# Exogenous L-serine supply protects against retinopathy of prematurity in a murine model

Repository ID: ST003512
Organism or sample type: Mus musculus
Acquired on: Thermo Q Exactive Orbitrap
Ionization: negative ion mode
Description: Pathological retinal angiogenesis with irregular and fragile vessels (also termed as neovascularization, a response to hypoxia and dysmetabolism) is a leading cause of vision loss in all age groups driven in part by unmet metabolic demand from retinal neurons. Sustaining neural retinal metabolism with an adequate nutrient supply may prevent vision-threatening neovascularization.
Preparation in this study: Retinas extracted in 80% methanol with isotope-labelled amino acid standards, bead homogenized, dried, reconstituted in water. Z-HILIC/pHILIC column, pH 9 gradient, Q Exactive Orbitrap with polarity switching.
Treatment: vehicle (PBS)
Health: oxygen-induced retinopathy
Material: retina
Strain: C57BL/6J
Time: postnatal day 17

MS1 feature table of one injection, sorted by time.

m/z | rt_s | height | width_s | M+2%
279.126 | 204 | 6.2e4 | 4 | -
223.797 | 204 | 4.4e4 | 8 | -
221.799 | 204 | 4.0e4 | 7 | -
878.495 | 204 | 3.9e4 | 7 | -
96.959 | 204 | 3.7e4 | 7 | -
221.153 | 204 | 2.5e4 | 6 | -
157.085 | 204 | 1.9e4 | 7 | -
183.101 | 204 | 1.7e4 | 6 | -
110.023 | 204 | 1.7e4 | 15 | -
834.506 | 204 | 1.5e4 | 7 | -
227.092 | 204 | 1.4e4 | 21 | -
205.866 | 206 | 8.7e4 | 11 | -
351.979 | 206 | 6.1e4 | 6 | -
349.981 | 206 | 6.0e4 | 7 | -
129.054 | 206 | 4.7e4 | 21 | -
212.833 | 206 | 2.9e4 | 11 | -
214.831 | 206 | 2.6e4 | 29 | -
207.864 | 206 | 1.6e4 | 10 | -
194.867 | 207 | 8.6e4 | 7 | -
196.865 | 207 | 6.5e4 | 9 | -
105.935 | 208 | 7.7e4 | 12 | -
257.005 | 208 | 4.6e4 | 15 | -
107.933 | 208 | 4.0e4 | 11 | -
137.023 | 208 | 2.0e4 | 16 | -
165.054 | 210 | 4.0e4 | 26 | -
188.985 | 210 | 1.2e4 | 8 | -
121.028 | 211 | 2.4e4 | 5 | -
73.028 | 211 | 1.8e4 | 68 | -
90.970 | 211 | 1.3e4 | 16 | -
204.999 | 212 | 4.6e4 | 47 | -
94.996 | 212 | 2.1e4 | 7 | -
285.270 | 212 | 1.2e4 | 8 | -
119.043 | 214 | 3.1e4 | 18 | -
269.114 | 214 | 2.7e4 | 51 | -
121.028 | 215 | 4.3e4 | 6 | -
181.050 | 215 | 3.2e4 | 12 | -
88.498 | 215 | 2.9e4 | 18 | -
69.924 | 215 | 2.3e4 | 14 | -
629.311 | 215 | 2.3e4 | 21 | -
575.218 | 215 | 2.1e4 | 9 | -
245.114 | 215 | 1.9e4 | 8 | -
78.362 | 215 | 1.9e4 | 9 | -
168.971 | 215 | 1.8e4 | 8 | -
750.542 | 216 | 4.5e4 | 10 | -
134.865 | 216 | 4.4e4 | 12 | -
222.033 | 216 | 3.5e4 | 14 | -
78.392 | 216 | 3.3e4 | 13 | -
231.904 | 216 | 3.1e4 | 12 | -
462.348 | 216 | 3.0e4 | 15 | -
202.107 | 216 | 2.8e4 | 18 | -
200.027 | 216 | 2.6e4 | 12 | -
775.545 | 216 | 2.5e4 | 25 | -
353.986 | 216 | 2.5e4 | 23 | -
279.694 | 216 | 2.2e4 | 15 | -
100.690 | 216 | 2.1e4 | 13 | -
91.717 | 216 | 1.9e4 | 9 | -
229.984 | 216 | 1.8e4 | 12 | -
78.361 | 216 | 1.8e4 | 16 | -
355.087 | 216 | 1.7e4 | 25 | -
84.602 | 216 | 1.7e4 | 9 | -
157.327 | 216 | 1.7e4 | 23 | -
256.995 | 216 | 1.6e4 | 9 | -
87.044 | 216 | 1.4e4 | 10 | -
199.950 | 218 | 8.7e4 | 12 | -
164.970 | 218 | 8.2e4 | 9 | -
134.058 | 218 | 7.5e4 | 9 | -
239.104 | 218 | 7.3e4 | 17 | -
119.993 | 218 | 6.3e4 | 13 | -
201.088 | 218 | 5.8e4 | 23 | -
168.973 | 218 | 4.1e4 | 10 | -
195.066 | 218 | 3.7e4 | 12 | -
88.497 | 218 | 3.6e4 | 10 | -
141.066 | 218 | 3.4e4 | 13 | -
115.589 | 218 | 3.2e4 | 13 | -
215.092 | 218 | 3.1e4 | 27 | -
148.069 | 218 | 3.0e4 | 29 | -
187.097 | 218 | 2.9e4 | 17 | -
270.110 | 218 | 2.8e4 | 18 | -
85.998 | 218 | 2.7e4 | 61 | -
226.108 | 218 | 2.7e4 | 17 | -
246.098 | 218 | 2.6e4 | 6 | -
69.924 | 218 | 2.6e4 | 17 | -
165.391 | 218 | 2.5e4 | 11 | -
157.328 | 218 | 2.5e4 | 13 | -
69.898 | 218 | 2.3e4 | 10 | -
187.234 | 218 | 2.3e4 | 15 | -
353.991 | 218 | 2.2e4 | 21 | -
186.066 | 218 | 2.1e4 | 17 | -
850.606 | 218 | 2.1e4 | 26 | -
176.045 | 218 | 2.0e4 | 93 | -
203.833 | 218 | 2.0e4 | 16 | -
256.909 | 218 | 2.0e4 | 14 | -
166.566 | 218 | 1.9e4 | 10 | -
185.069 | 218 | 1.8e4 | 41 | -
191.075 | 218 | 1.8e4 | 13 | -
96.984 | 218 | 1.7e4 | 11 | -
226.553 | 218 | 1.7e4 | 25 | -
122.064 | 218 | 1.7e4 | 14 | -
83.399 | 218 | 1.7e4 | 10 | -
208.061 | 218 | 1.7e4 | 24 | -
